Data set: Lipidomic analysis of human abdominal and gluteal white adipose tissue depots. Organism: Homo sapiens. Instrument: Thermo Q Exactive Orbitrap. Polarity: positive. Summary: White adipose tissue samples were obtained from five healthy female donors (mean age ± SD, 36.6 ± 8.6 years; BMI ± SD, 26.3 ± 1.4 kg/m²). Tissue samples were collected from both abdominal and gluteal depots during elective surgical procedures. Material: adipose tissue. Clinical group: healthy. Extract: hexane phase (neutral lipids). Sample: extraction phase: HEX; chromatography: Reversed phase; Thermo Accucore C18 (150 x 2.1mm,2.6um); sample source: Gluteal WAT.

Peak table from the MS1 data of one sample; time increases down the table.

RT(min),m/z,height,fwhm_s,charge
0.28,302.197,3.2e4,22,-
0.28,288.290,2.7e4,16,-
0.32,266.173,3.1e4,30,-
0.32,363.311,2.9e4,27,-
0.37,307.857,2.9e4,24,-
0.41,797.744,2.9e4,19,-
0.46,360.275,3.0e4,19,-
0.50,402.359,2.7e4,19,-
0.50,906.846,2.6e4,19,-
0.50,336.129,2.6e4,19,-
0.50,663.454,2.5e4,21,-
0.59,644.494,3.2e4,16,-
0.64,462.330,3.9e4,19,-
0.77,327.202,1.7e6,11,-
0.77,476.307,1.7e6,8,-
0.77,316.212,1.0e6,8,-
0.77,520.334,9.9e5,8,-
0.77,430.914,5.1e5,13,-
0.77,564.360,5.0e5,8,-
0.77,362.927,3.6e5,13,-
0.77,608.386,2.4e5,13,-
0.77,330.228,2.0e5,13,-
0.77,637.404,2.0e5,13,-
0.77,652.413,1.8e5,13,-
0.77,379.917,1.1e5,11,-
0.77,593.378,1.1e5,32,-
0.77,645.075,1.0e5,16,-
0.77,659.751,9.2e4,13,-
0.81,261.112,1.4e6,13,-
0.81,430.266,3.6e5,11,-
0.81,284.188,2.0e5,8,-
0.81,272.945,1.5e5,13,-
0.81,258.207,1.2e5,27,-
0.81,368.883,9.4e4,16,-
0.86,284.171,1.5e6,8,-
0.86,270.192,1.4e6,8,-
0.86,342.213,1.2e6,11,-
0.86,298.187,1.1e6,11,1
0.86,251.176,1.1e6,8,-
0.86,386.239,9.4e5,11,-
0.86,328.233,6.4e5,11,-
0.86,273.168,4.9e5,13,-
0.86,298.223,3.4e5,8,-
0.86,372.260,2.7e5,11,-
0.86,300.278,1.8e5,13,-
0.86,257.137,1.1e5,24,-
0.86,260.150,9.6e4,13,-
0.90,268.212,1.1e6,11,-
0.90,252.217,8.9e5,11,-
0.90,299.111,5.7e5,11,-
0.90,309.228,4.8e5,11,-
0.90,255.158,4.7e5,13,-
0.90,295.212,3.5e5,8,-
0.90,293.196,2.2e5,13,-
0.90,253.228,1.9e5,11,-
0.90,267.159,1.3e5,24,-
0.90,310.223,1.0e5,19,-
0.90,288.218,5.1e4,43,-
0.95,368.264,9.2e4,16,-
0.95,251.165,8.8e4,19,-
0.95,257.175,4.7e4,53,-
0.99,262.129,1.0e6,11,-
0.99,474.307,2.8e5,11,-
0.99,299.184,2.3e5,8,-
0.99,342.301,1.7e5,11,-
0.99,279.094,1.6e5,8,-
0.99,260.223,1.3e5,8,-
0.99,332.244,9.8e4,16,-
0.99,253.144,9.4e4,27,-
0.99,316.285,9.0e4,13,-
0.99,358.259,8.3e4,16,-
0.99,297.207,7.5e4,40,-
0.99,309.169,7.1e4,24,-
0.99,313.201,6.8e4,48,-
0.99,342.264,6.5e4,16,-
0.99,726.625,5.4e4,29,-
0.99,315.273,4.9e4,85,-
1.04,300.290,1.6e6,13,1
1.04,304.300,9.7e5,11,1
1.04,357.147,7.3e5,11,-
1.04,376.306,7.0e5,11,1
1.04,371.163,5.8e5,11,1
1.04,326.197,5.3e5,11,-
1.04,341.196,4.5e5,8,-
1.04,460.271,4.4e5,16,-
1.04,311.186,4.3e5,11,-
1.04,375.322,4.1e5,13,1
1.04,343.296,3.9e5,8,-
1.04,371.327,3.4e5,11,-
1.04,354.228,3.0e5,11,-
1.04,258.280,3.0e5,8,-
1.04,271.189,2.7e5,13,-
1.04,288.254,2.7e5,11,-
1.04,356.244,2.5e5,11,-
1.04,329.006,2.4e5,13,-
1.04,395.365,2.4e5,19,-
1.04,337.201,2.3e5,13,-
1.04,362.289,2.2e5,11,-
1.04,682.364,2.1e5,11,-
1.04,285.134,2.1e5,11,-
